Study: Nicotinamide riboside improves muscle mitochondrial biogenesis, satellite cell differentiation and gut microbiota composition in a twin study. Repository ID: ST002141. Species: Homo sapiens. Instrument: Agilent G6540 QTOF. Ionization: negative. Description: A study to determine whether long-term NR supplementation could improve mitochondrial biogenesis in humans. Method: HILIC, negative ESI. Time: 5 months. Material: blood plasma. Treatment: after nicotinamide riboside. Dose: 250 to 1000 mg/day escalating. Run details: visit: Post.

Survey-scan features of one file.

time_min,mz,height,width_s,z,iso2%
2.18,682.995,8.4e2,5,-,-
2.19,472.997,1.1e3,44,-,-
2.19,468.995,1.0e3,15,-,-
2.19,729.002,1.0e3,68,-,-
2.19,520.996,9.8e2,34,-,-
2.19,386.994,9.6e2,29,-,-
2.19,571.000,9.4e2,24,-,-
2.19,580.992,9.1e2,4,-,-
2.19,362.988,8.0e2,9,-,-
2.19,637.008,7.9e2,9,-,-
2.19,663.003,7.8e2,12,-,-
2.20,618.997,8.8e2,6,-,-
2.20,312.991,8.7e2,21,-,-
2.20,372.994,8.4e2,5,-,-
2.20,610.997,7.9e2,10,-,-
2.20,787.005,7.5e2,15,-,-
2.21,426.986,9.6e2,8,-,-
2.21,550.998,9.3e2,18,-,-
2.21,500.992,9.2e2,22,-,-
2.21,706.998,8.8e2,21,-,-
2.21,526.996,8.2e2,26,-,-
2.21,658.998,7.9e2,6,-,-
2.21,274.997,7.8e2,10,-,-
2.21,671.003,7.6e2,24,-,-
2.22,559.004,1.1e3,6,-,-
2.22,294.987,1.1e3,13,-,-
2.22,426.992,1.0e3,13,-,-
2.22,544.999,9.8e2,21,-,-
2.22,605.000,8.9e2,22,-,-
2.22,488.996,7.6e2,6,-,-
2.23,515.004,9.5e2,6,-,-
2.23,620.998,8.8e2,40,-,-
2.23,771.005,8.0e2,17,-,-
2.23,723.004,7.9e2,10,-,-
2.23,511.001,7.7e2,7,-,-
2.23,324.990,7.7e2,7,-,-
2.23,316.994,7.7e2,9,-,-
2.24,452.995,9.3e2,44,-,-
2.24,392.993,8.5e2,20,-,-
2.24,827.006,8.1e2,10,-,-
2.24,853.003,8.0e2,9,-,-
2.24,783.011,7.9e2,10,-,-
2.24,606.997,7.7e2,27,-,-
2.25,638.996,9.5e2,11,-,-
2.25,424.998,8.8e2,7,-,-
2.25,556.997,8.2e2,21,-,-
2.25,679.000,8.1e2,21,-,-
2.25,466.991,8.1e2,9,-,-
2.25,785.006,7.9e2,32,-,-
2.25,657.001,7.7e2,15,-,-
2.25,446.995,7.6e2,7,-,-
2.26,587.000,9.4e2,34,-,-
2.26,506.993,8.6e2,10,-,-
2.26,569.003,8.4e2,10,-,-
2.27,755.004,7.6e2,10,-,-
2.28,424.988,9.6e2,15,-,-
2.28,388.994,8.9e2,23,-,-
2.28,560.994,8.0e2,11,-,-
2.28,430.992,7.4e2,10,-,-
2.29,354.990,8.5e2,10,-,-
2.29,414.995,8.0e2,14,-,-
2.29,539.001,7.7e2,10,-,-
2.29,274.993,7.6e2,7,-,-
2.30,568.995,8.7e2,16,-,-
2.30,505.003,8.6e2,2,-,-
2.31,306.999,1.1e3,12,-,-
2.31,767.000,8.7e2,9,-,-
2.31,784.994,7.8e2,10,-,-
2.31,338.996,7.8e2,12,-,-
2.32,633.000,1.0e3,38,-,-
2.32,404.994,9.5e2,17,-,-
2.32,482.995,9.0e2,26,-,-
2.32,480.992,8.9e2,16,-,-
2.32,651.004,8.3e2,9,-,-
2.32,676.993,8.2e2,8,-,-
2.32,549.004,8.0e2,7,-,-
2.32,284.997,7.8e2,10,-,-
2.32,543.000,7.7e2,18,-,-
2.33,518.999,1.0e3,43,-,-
2.33,555.000,9.1e2,15,-,-
2.33,732.998,8.3e2,6,-,-
2.33,666.991,8.1e2,4,-,-
2.33,444.992,7.8e2,13,-,-
2.33,392.987,7.7e2,4,-,-
2.34,530.996,9.6e2,10,-,-
2.34,517.004,7.5e2,7,-,-
2.35,356.997,9.9e2,9,-,-
2.35,336.991,9.0e2,8,-,-
2.35,454.991,8.6e2,5,-,-
2.35,592.989,8.3e2,4,-,-
2.35,466.996,7.9e2,4,-,-
2.36,400.994,1.0e3,24,-,-
2.36,711.005,8.0e2,12,-,-
2.36,610.993,7.5e2,3,-,-
2.37,242.990,8.8e2,4,-,-
2.37,218.988,8.7e2,10,-,-
2.37,464.994,8.2e2,4,-,-
2.37,647.005,8.1e2,7,-,-
2.38,490.998,9.9e2,18,-,-
2.38,524.996,9.7e2,37,-,-
2.38,344.989,9.4e2,9,-,-
2.38,449.000,9.2e2,15,-,-
2.38,259.001,8.6e2,13,-,-
2.38,240.992,8.0e2,13,-,-
2.38,817.013,7.5e2,4,-,-
2.39,548.997,1.0e3,10,-,-
2.39,379.000,8.8e2,12,-,-
2.39,348.995,8.7e2,27,-,-
2.39,553.000,8.6e2,14,-,-
2.39,336.995,7.7e2,7,-,-
2.40,587.002,1.0e3,32,-,-
2.40,344.983,9.9e2,9,-,-
2.40,488.995,9.2e2,10,-,-
2.40,584.996,9.0e2,26,-,-
2.40,426.982,8.5e2,5,-,-
2.40,686.999,8.3e2,15,-,-
2.40,745.006,8.3e2,11,-,-
2.40,523.003,8.2e2,6,-,-
2.40,727.005,8.2e2,40,-,-
2.41,697.002,9.8e2,15,-,-
2.41,456.992,9.7e2,4,-,-
2.41,653.001,8.6e2,27,-,-
2.41,342.987,8.1e2,14,-,-
2.42,346.996,9.6e2,6,-,-
2.42,340.993,9.6e2,9,-,-
2.42,645.002,8.5e2,9,-,-
2.42,428.995,8.3e2,22,-,-
2.42,248.961,8.2e2,9,-,-
2.42,342.992,8.0e2,9,-,-
2.42,601.002,8.0e2,8,-,-
2.42,394.986,7.9e2,9,-,-
2.42,781.002,7.5e2,32,-,-
2.43,324.993,1.0e3,22,-,-
2.43,561.000,9.0e2,21,-,-
2.43,615.001,8.5e2,3,-,-
2.43,372.993,8.5e2,12,-,-
2.43,565.004,8.4e2,7,-,-
2.44,244.990,1.1e3,4,-,-
2.44,534.996,9.8e2,18,-,-
2.44,592.999,9.3e2,29,-,-
2.44,675.008,8.9e2,5,-,-
2.44,703.004,8.4e2,26,-,-
2.44,779.004,8.2e2,40,-,-
2.44,492.995,8.2e2,17,-,-
2.44,763.006,7.5e2,29,-,-
2.45,403.000,1.0e3,7,-,-
2.45,596.998,8.8e2,32,-,-
2.45,482.997,8.6e2,34,-,-
2.45,759.001,8.3e2,23,-,-
2.45,636.991,8.2e2,7,-,-
2.45,604.996,7.7e2,6,-,-
2.46,350.992,1.1e3,26,-,-
2.46,516.997,9.5e2,15,-,-
2.46,540.996,9.2e2,22,-,-
2.46,442.995,8.9e2,26,-,-
2.46,629.008,8.8e2,5,-,-
2.46,480.998,8.6e2,20,-,-
2.46,460.992,7.7e2,10,-,-
2.47,382.997,1.1e3,14,-,-
2.47,180.989,1.0e3,11,-,-
2.47,423.004,9.5e2,9,-,-
2.47,415.000,9.0e2,22,-,-
2.47,394.993,8.8e2,4,-,-
2.47,340.999,8.1e2,5,-,-
2.48,566.998,1.0e3,40,-,-
2.48,366.991,9.6e2,9,-,-
2.48,588.997,9.5e2,35,-,-
2.48,466.993,8.6e2,18,-,-
2.48,620.999,8.2e2,4,-,-
2.48,454.992,8.1e2,5,-,-
2.48,655.000,7.7e2,49,-,-
2.48,684.998,7.4e2,28,-,-
2.49,418.999,1.1e3,14,-,-
2.49,522.996,1.1e3,10,-,-
2.49,401.000,9.2e2,9,-,-
2.49,803.005,9.2e2,24,-,-
2.49,406.998,9.2e2,16,-,-
2.49,416.998,9.0e2,17,-,-
2.49,713.006,8.5e2,21,-,-
2.49,262.993,8.3e2,10,-,-
2.49,639.007,8.2e2,12,-,-
2.49,339.001,8.0e2,4,-,-
2.49,465.000,7.8e2,8,-,-
2.49,558.996,7.6e2,13,-,-
2.50,484.996,9.6e2,9,-,-
2.50,520.998,9.6e2,9,-,-
2.50,514.998,9.4e2,13,-,-
2.50,512.999,9.4e2,40,-,-
2.50,564.995,9.3e2,31,-,-
2.50,330.994,9.2e2,9,-,-
2.50,492.990,9.1e2,8,-,-
2.50,341.004,8.6e2,4,-,-
2.50,510.998,8.6e2,12,-,-
2.50,334.991,8.5e2,12,-,-
2.50,380.999,8.3e2,18,-,-
2.50,474.992,8.3e2,23,-,-
2.50,751.001,8.2e2,34,-,-
2.50,763.006,8.1e2,24,-,-
2.50,579.001,8.0e2,15,-,-
2.50,304.991,8.0e2,7,-,-
2.50,755.002,7.7e2,39,-,-
2.50,709.005,7.7e2,42,-,-
2.50,650.998,7.7e2,4,-,-
2.50,546.995,7.6e2,12,-,-
2.51,506.994,1.1e3,16,-,-
2.51,392.988,1.0e3,6,-,-
2.51,452.994,1.0e3,15,-,-
2.51,665.001,1.0e3,27,-,-
2.51,354.988,9.5e2,10,-,-
2.51,669.004,9.2e2,32,-,-
2.51,731.003,9.0e2,14,-,-
2.51,538.994,8.6e2,17,-,-
2.51,606.998,8.4e2,51,-,-
2.51,322.992,8.4e2,23,-,-
2.51,362.992,8.1e2,18,-,-
2.51,496.998,7.9e2,29,-,-
2.51,775.005,7.6e2,28,-,-
2.52,456.995,1.0e3,17,-,-
2.52,490.994,1.0e3,12,-,-
2.52,436.996,9.9e2,20,-,-
2.52,370.994,9.6e2,31,-,-
2.52,502.994,9.2e2,38,-,-
2.52,671.001,9.1e2,7,-,-
2.52,350.995,9.0e2,4,-,-
2.52,615.006,9.0e2,7,-,-
2.52,476.995,9.0e2,4,-,-
2.52,488.996,8.6e2,5,-,-
2.52,885.545,8.5e2,5,1,-
2.52,613.004,8.2e2,9,-,-
2.52,733.004,8.1e2,34,-,-
2.52,723.002,8.0e2,10,-,-
2.52,701.002,7.7e2,18,-,-
2.52,683.000,7.7e2,33,-,-
2.52,346.991,7.4e2,11,-,-
2.54,505.000,1.1e3,23,-,-
2.54,440.997,1.1e3,61,-,-
2.54,386.990,1.0e3,9,-,-
2.54,500.999,9.7e2,18,-,-
2.54,324.996,9.2e2,5,-,-
2.54,342.985,9.1e2,4,-,-
2.54,529.002,9.0e2,10,-,-
2.54,302.989,7.9e2,12,-,-
2.55,250.994,1.0e3,12,-,-
2.55,426.987,9.0e2,9,-,-
2.55,625.001,8.3e2,10,-,-
2.56,450.993,9.8e2,12,-,-
2.56,537.002,9.8e2,17,-,-
2.56,444.991,9.0e2,17,-,-
2.56,602.994,8.8e2,10,-,-
2.56,628.996,8.8e2,9,-,-
2.56,563.001,8.7e2,24,-,-
2.56,681.002,8.4e2,9,-,-
2.56,672.999,8.1e2,27,-,-
2.56,424.993,7.6e2,15,-,-
2.57,356.998,1.1e3,9,-,-
2.57,470.995,1.1e3,24,-,-
2.57,634.997,8.6e2,9,-,-
2.57,575.000,8.3e2,26,-,-
2.57,420.994,8.3e2,10,-,-
2.57,520.991,8.0e2,6,-,-
2.57,578.996,7.5e2,9,-,-
2.58,434.993,1.0e3,5,-,-
2.58,396.991,9.9e2,10,-,-
2.58,368.991,9.8e2,34,-,-
2.58,549.004,9.3e2,6,-,-
2.58,342.031,8.7e2,13,-,-
2.58,344.986,8.3e2,6,-,-
2.58,426.997,8.3e2,6,-,-
2.58,643.006,8.1e2,8,-,-
2.58,442.989,8.1e2,7,-,-
2.59,464.995,1.0e3,23,-,-
2.59,667.008,8.9e2,4,-,-
2.59,622.996,8.1e2,26,-,-
2.59,570.992,8.0e2,6,-,-
2.59,500.992,7.4e2,10,-,-
2.60,599.002,1.1e3,24,-,-
2.60,338.995,9.5e2,5,-,-
2.60,374.988,8.8e2,5,-,-
2.60,316.989,8.1e2,9,-,-
2.60,499.004,7.9e2,7,-,-
2.60,670.994,7.5e2,18,-,-
2.61,406.992,9.4e2,6,-,-
2.61,741.006,9.3e2,40,-,-
2.61,556.997,7.8e2,14,-,-
2.61,476.991,7.8e2,27,-,-
2.62,426.989,1.0e3,12,-,-
2.62,535.002,9.9e2,6,-,-
2.62,384.992,9.5e2,37,-,-
2.62,646.996,9.4e2,15,-,-
2.62,404.998,9.3e2,9,-,-
2.62,508.993,8.9e2,12,-,-
2.62,676.994,8.7e2,4,-,-
2.62,346.998,8.4e2,5,-,-
2.62,478.999,8.2e2,18,-,-
2.63,291.005,1.1e3,14,-,-
2.63,364.993,7.6e2,8,-,-
2.64,314.991,1.1e3,27,-,-
2.64,547.000,9.7e2,19,-,-
2.64,690.998,8.7e2,32,-,-
2.64,761.004,8.5e2,24,-,-
2.65,550.995,1.0e3,24,-,-
2.65,530.997,9.1e2,24,-,-
2.65,352.992,8.0e2,15,-,-
2.65,611.001,7.9e2,20,-,-
2.65,486.997,7.7e2,11,-,-
2.66,292.988,1.0e3,40,-,-
2.66,498.998,8.9e2,29,-,-
2.66,694.999,8.8e2,19,-,-
2.66,394.996,8.3e2,5,-,-
2.66,590.994,7.7e2,20,-,-
2.67,659.001,9.0e2,21,-,-
2.67,508.984,8.7e2,6,-,-
2.67,877.001,8.3e2,9,-,-
2.67,410.995,7.6e2,9,-,-
2.68,572.999,9.4e2,40,-,-
2.68,450.996,9.2e2,9,-,-
2.68,242.988,8.6e2,21,-,-
2.68,680.996,8.0e2,14,-,-
2.68,544.996,7.9e2,11,-,-
2.68,540.993,7.5e2,8,-,-
2.69,604.993,9.7e2,15,-,-
2.69,627.002,9.4e2,32,-,-
2.69,344.991,9.2e2,6,-,-
2.69,424.997,8.1e2,9,-,-
2.69,684.999,7.5e2,10,-,-
2.70,309.000,1.1e3,10,-,-
2.70,528.995,9.8e2,24,-,-
2.70,667.008,9.3e2,9,-,-
2.70,400.992,9.0e2,21,-,-
2.70,434.995,8.9e2,5,-,-
2.70,629.006,7.5e2,6,-,-
2.71,470.995,9.2e2,24,-,-
2.71,316.991,9.0e2,4,-,-
2.71,661.001,8.4e2,7,-,-
2.71,518.989,8.4e2,7,-,-
2.71,366.994,8.2e2,9,-,-
2.71,630.995,8.2e2,6,-,-
2.71,705.002,7.9e2,7,-,-
2.71,1033.994,7.8e2,27,-,-
2.71,447.001,7.7e2,6,-,-
2.71,416.992,7.5e2,12,-,-
2.72,484.994,9.4e2,15,-,-
2.72,430.996,7.5e2,18,-,-
2.72,371.000,7.4e2,10,-,-
2.73,532.997,9.6e2,20,-,-
2.73,632.998,8.9e2,5,-,-
2.73,386.994,8.7e2,6,-,-
2.73,692.998,7.9e2,44,-,-
2.73,494.999,7.9e2,9,-,-
2.73,714.996,7.5e2,8,-,-
2.74,727.000,9.4e2,12,-,-
2.74,548.996,9.2e2,18,-,-
2.74,382.994,8.9e2,14,-,-
2.74,474.993,8.7e2,6,-,-
2.74,497.003,8.2e2,5,-,-
2.74,406.997,8.1e2,6,-,-
2.75,452.998,9.3e2,7,-,-
2.75,420.998,9.2e2,12,-,-
2.75,304.999,8.3e2,8,-,-
2.75,619.004,7.9e2,14,-,-
2.75,851.009,7.6e2,9,-,-
2.76,647.003,9.6e2,10,-,-
2.76,566.993,9.4e2,12,-,-
2.77,218.988,1.1e3,15,-,-
2.77,697.002,9.4e2,17,-,-
2.77,226.995,8.6e2,14,-,-
2.77,480.993,8.5e2,31,-,-
2.77,520.994,8.3e2,9,-,-
2.78,472.999,1.0e3,30,-,-
2.78,504.995,8.6e2,7,-,-
2.78,833.000,8.6e2,11,-,-
2.78,590.988,8.3e2,6,-,-
2.78,524.994,7.8e2,16,-,-
2.78,494.990,7.4e2,6,-,-
2.79,638.997,8.7e2,25,-,-
2.79,274.994,7.8e2,7,-,-
2.80,340.998,9.7e2,5,-,-
2.80,256.987,8.8e2,20,-,-
2.80,312.989,8.5e2,19,-,-
2.80,643.003,8.3e2,12,-,-
2.81,350.994,1.2e3,12,-,-
2.81,423.000,1.0e3,9,-,-
2.81,426.987,1.0e3,7,-,-
2.81,669.000,8.8e2,26,-,-
2.81,579.000,8.4e2,24,-,-
2.81,316.987,8.3e2,4,-,-
2.81,474.999,8.0e2,6,-,-
2.81,604.998,7.7e2,9,-,-
2.82,514.995,1.0e3,6,-,-
2.82,338.990,9.8e2,18,-,-
2.82,444.990,9.2e2,7,-,-
2.82,659.004,9.0e2,6,-,-
2.82,813.005,7.7e2,56,-,-
2.82,291.007,7.7e2,7,-,-
2.82,540.997,7.5e2,7,-,-
2.82,794.994,7.5e2,10,-,-
2.83,440.994,1.0e3,4,-,-
2.83,336.993,9.9e2,3,-,-
2.83,416.999,9.2e2,7,-,-
2.83,580.993,9.2e2,15,-,-
